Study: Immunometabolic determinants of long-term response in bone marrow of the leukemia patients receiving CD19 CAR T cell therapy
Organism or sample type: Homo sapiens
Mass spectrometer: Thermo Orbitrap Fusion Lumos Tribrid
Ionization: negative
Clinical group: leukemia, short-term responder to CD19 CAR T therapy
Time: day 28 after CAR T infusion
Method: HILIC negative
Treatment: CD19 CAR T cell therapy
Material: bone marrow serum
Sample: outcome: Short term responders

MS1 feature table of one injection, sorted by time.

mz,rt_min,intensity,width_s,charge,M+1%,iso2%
158.9350,3.77,6.9e4,38,-,-,-
202.0334,3.78,8.9e4,24,-,-,-
161.9136,3.79,6.7e4,36,-,-,-
200.1292,3.80,3.9e5,18,1,13,-
204.0871,3.80,1.1e5,31,-,-,-
285.8879,3.80,8.5e4,34,-,-,-
213.0171,3.81,5.8e5,45,-,-,-
365.2675,3.81,9.4e4,47,-,-,-
190.0510,3.81,8.1e4,25,-,-,-
290.0370,3.81,7.2e4,25,-,-,-
98.0247,3.82,2.6e5,33,-,-,-
212.0023,3.82,1.6e5,47,-,-,-
97.0407,3.84,6.6e4,63,-,-,-
158.9451,3.85,1.9e5,14,-,-,-
199.0588,3.86,2.4e5,32,-,-,-
216.8537,3.86,7.9e4,29,-,-,-
612.3892,3.86,7.2e4,25,-,-,-
146.9659,3.87,7.6e4,24,-,-,-
133.0506,3.88,3.3e5,44,-,-,-
290.9688,3.88,1.1e5,38,-,-,-
315.1198,3.88,7.5e4,21,-,-,-
240.0362,3.89,1.7e5,43,-,-,-
163.0612,3.91,1.5e5,41,-,-,-
189.0317,3.91,1.5e5,16,-,-,-
122.0878,3.91,7.3e4,26,-,-,-
280.6221,3.91,6.6e4,51,-,-,-
103.0037,3.92,2.8e5,56,-,-,-
300.1320,3.92,1.0e5,36,-,-,-
217.1081,3.92,6.6e4,52,-,-,-
222.1136,3.93,2.1e5,18,-,-,-
591.3915,3.94,7.7e4,20,-,-,-
165.0768,3.95,2.1e5,29,-,-,-
196.9944,3.95,8.9e4,46,-,-,-
191.0198,3.96,2.5e5,66,-,-,-
129.0193,3.98,7.2e5,114,-,-,-
215.0020,3.98,3.6e5,60,-,-,-
96.0091,3.98,7.8e4,80,-,-,-
167.0826,3.98,7.5e4,25,-,-,-
295.1035,4.01,4.1e5,34,1,14,-
286.0150,4.01,3.6e5,25,1,13,-
158.9451,4.01,1.5e5,54,-,-,-
199.0071,4.01,9.3e4,93,-,-,-
283.9994,4.01,7.5e4,32,-,-,-
327.1909,4.01,7.2e4,80,-,-,-
313.1750,4.01,7.2e4,93,-,-,-
257.9473,4.01,6.6e4,94,-,-,-
194.9059,4.04,1.1e5,66,-,-,-
71.0502,4.04,1.1e5,30,-,-,-
568.3626,4.04,7.6e4,46,-,-,-
117.0605,4.05,1.5e5,31,-,-,-
347.0733,4.07,2.5e5,11,-,-,-
367.1571,4.07,6.6e4,15,-,-,-
211.9769,4.08,1.8e5,27,-,-,-
309.0829,4.08,1.3e5,25,-,-,-
162.9824,4.08,1.2e5,246,-,-,-
178.2953,4.08,9.2e4,7,-,-,-
158.9468,4.08,7.8e4,14,-,-,-
182.0751,4.08,7.5e4,14,-,-,-
239.0597,4.10,6.1e5,29,-,-,-
215.1288,4.10,8.9e4,119,-,-,-
123.0121,4.11,9.0e4,21,-,-,-
366.1536,4.14,3.3e5,19,-,-,-
93.0094,4.14,1.4e5,13,-,-,-
153.0306,4.14,8.5e4,29,-,-,-
341.0321,4.14,8.2e4,24,-,-,-
408.0859,4.15,1.1e5,29,-,-,-
245.0667,4.16,3.2e5,19,-,-,-
363.1412,4.16,1.9e5,18,-,-,-
112.0602,4.16,1.3e5,13,-,-,-
326.0689,4.16,9.5e4,19,-,-,-
179.0350,4.17,3.5e5,43,-,-,-
307.0614,4.17,2.4e5,19,-,-,-
364.0636,4.17,1.1e5,18,-,-,-
282.0394,4.17,1.1e5,18,-,-,-
114.0558,4.18,1.5e5,23,-,-,-
408.0586,4.18,6.8e4,31,-,-,-
181.0718,4.19,9.1e5,18,-,-,-
121.0506,4.19,7.7e5,18,1,5,-
152.0353,4.19,3.0e5,19,-,-,-
243.0543,4.20,1.6e5,8,-,-,-
140.0353,4.21,2.2e5,20,-,-,-
360.9983,4.21,2.1e5,19,-,-,-
112.0588,4.21,2.0e5,20,-,-,-
423.1049,4.21,8.4e4,17,-,-,-
110.0248,4.22,7.4e5,19,-,-,-
112.0562,4.22,5.6e5,22,1,16,-
537.2461,4.22,2.0e5,19,-,-,-
327.1804,4.22,1.8e5,98,-,-,-
359.1098,4.22,1.3e5,21,-,-,-
245.0846,4.22,1.0e5,17,-,-,-
281.0360,4.23,1.1e6,19,-,-,-
122.9757,4.23,1.1e6,112,-,-,-
325.0655,4.23,7.5e5,19,-,-,-
200.0565,4.23,5.1e5,19,-,-,-
280.0423,4.23,3.7e5,18,-,-,-
174.0408,4.23,1.7e5,18,-,-,-
222.1581,4.23,1.5e5,145,-,-,-
342.9876,4.23,9.0e4,17,-,-,-
487.1322,4.24,2.3e5,12,1,30,-
244.0601,4.24,2.2e5,15,-,-,-
412.0219,4.24,2.1e5,20,1,23,-
155.0462,4.24,1.8e5,19,-,-,-
328.0400,4.24,8.8e4,16,-,-,-
317.0629,4.24,7.1e4,16,-,-,-
94.0298,4.24,7.1e4,26,-,-,-
82.0298,4.25,2.1e5,18,-,-,-
247.0825,4.25,1.3e5,19,-,-,-
111.0201,4.26,6.6e5,20,-,-,-
113.0486,4.26,6.0e5,22,-,-,-
331.0882,4.27,8.7e4,6,-,-,-
147.0299,4.27,7.3e4,40,-,-,-
353.0604,4.28,2.7e5,14,-,-,-
304.0869,4.28,1.8e5,18,-,-,-
122.0247,4.28,1.6e5,20,-,-,-
555.2386,4.28,7.7e4,16,-,-,-
102.0196,4.28,7.4e4,109,-,-,-
110.0360,4.28,7.2e4,26,-,-,-
569.2549,4.28,6.9e4,16,-,-,-
357.0553,4.29,1.0e6,18,1,12,-
213.1132,4.29,1.6e5,34,-,-,-
84.0091,4.29,1.5e5,18,-,-,-
223.0472,4.29,8.1e4,18,-,-,-
308.0630,4.29,8.0e4,11,-,-,-
373.1255,4.29,7.6e4,19,-,-,-
180.0337,4.29,6.8e4,57,-,-,-
305.0992,4.30,9.8e5,17,1,12,-
281.0545,4.30,6.6e5,19,-,-,-
379.1010,4.30,2.3e5,9,-,-,-
448.1367,4.30,2.2e5,14,1,27,-
328.0789,4.30,1.9e5,16,-,-,-
88.0040,4.30,1.5e5,100,-,-,-
359.0710,4.30,1.2e5,16,-,-,-
327.0812,4.30,1.1e5,19,-,-,-
140.9863,4.30,7.9e4,100,-,-,-
538.2496,4.30,7.4e4,18,-,-,-
124.9715,4.30,6.5e4,101,-,-,-
112.0615,4.31,8.8e4,14,-,-,-
283.0517,4.32,2.6e5,18,-,-,-
287.0030,4.32,1.5e5,56,-,-,-
217.0344,4.32,1.2e5,20,-,-,-
178.2969,4.32,1.2e5,10,-,-,-
282.0582,4.32,7.9e4,18,-,-,-
280.0674,4.33,7.5e4,46,-,-,-
277.0864,4.35,3.4e5,36,-,-,-
261.0251,4.35,1.1e5,19,-,-,-
158.9468,4.35,7.3e4,32,-,-,-
284.0888,4.36,5.7e5,19,1,12,-
308.0737,4.36,3.8e5,18,-,-,-
291.0334,4.36,1.7e5,85,-,-,-
305.0127,4.37,3.0e5,21,-,-,-
136.0282,4.38,1.4e5,18,-,-,-
160.9373,4.38,1.4e5,5,-,-,-
175.0975,4.38,8.1e4,27,-,-,-
92.0254,4.39,3.7e5,19,-,-,-
178.9937,4.39,1.2e5,159,-,-,-
226.9266,4.40,6.6e4,34,-,-,-
298.1563,4.41,2.7e5,97,-,-,-
149.0278,4.41,1.4e5,32,-,-,-
630.3652,4.41,7.4e4,17,-,-,-
286.0697,4.41,7.3e4,34,-,-,-
253.1081,4.42,1.1e5,24,-,-,-
591.3197,4.42,7.0e4,41,-,-,-
291.9887,4.43,1.7e5,133,-,-,-
136.0345,4.44,5.4e5,19,-,-,-
134.8946,4.45,4.8e5,81,-,-,-
245.0292,4.45,2.9e5,13,-,-,-
136.8917,4.45,1.7e5,76,-,-,-
127.0513,4.45,1.4e5,52,-,-,-
474.9646,4.45,9.6e4,160,-,-,-
236.0049,4.45,8.2e4,25,-,-,-
135.8947,4.45,7.8e4,53,-,-,-
135.0343,4.46,1.7e5,20,-,-,-
144.9674,4.46,8.2e4,35,-,-,-
257.0779,4.50,4.1e5,21,-,-,-
217.0288,4.52,5.5e5,18,1,9,-
285.8879,4.52,6.9e4,35,-,-,-
146.9658,4.53,1.0e5,27,-,-,-
202.0055,4.53,8.9e4,12,-,-,-
311.1855,4.53,7.1e4,31,-,-,-
158.0612,4.54,1.4e5,39,-,-,-
179.0382,4.55,2.3e5,23,-,-,-
251.1288,4.55,1.3e5,33,-,-,-
314.0648,4.56,1.5e5,20,-,-,-
153.0418,4.56,1.1e5,17,-,-,-
196.0476,4.57,3.8e5,18,-,-,-
280.0286,4.58,9.3e4,24,-,-,-
171.9864,4.59,1.5e5,33,-,-,-
403.1741,4.59,9.8e4,32,-,-,-
116.9323,4.60,1.6e5,29,-,-,-
263.9497,4.60,1.3e5,48,-,-,-
169.0118,4.60,4.0e5,35,-,-,-
89.0130,4.60,1.1e5,36,-,-,-
178.2959,4.60,8.3e4,5,-,-,-
256.0939,4.61,8.9e4,20,-,-,-
265.0565,4.62,6.2e5,43,-,-,-
290.9688,4.62,1.3e5,43,-,-,-
611.3768,4.62,1.1e5,29,-,-,-
125.8999,4.62,7.7e4,41,-,-,-
161.9136,4.62,7.5e4,29,-,-,-
237.1245,4.62,7.0e4,16,-,-,-
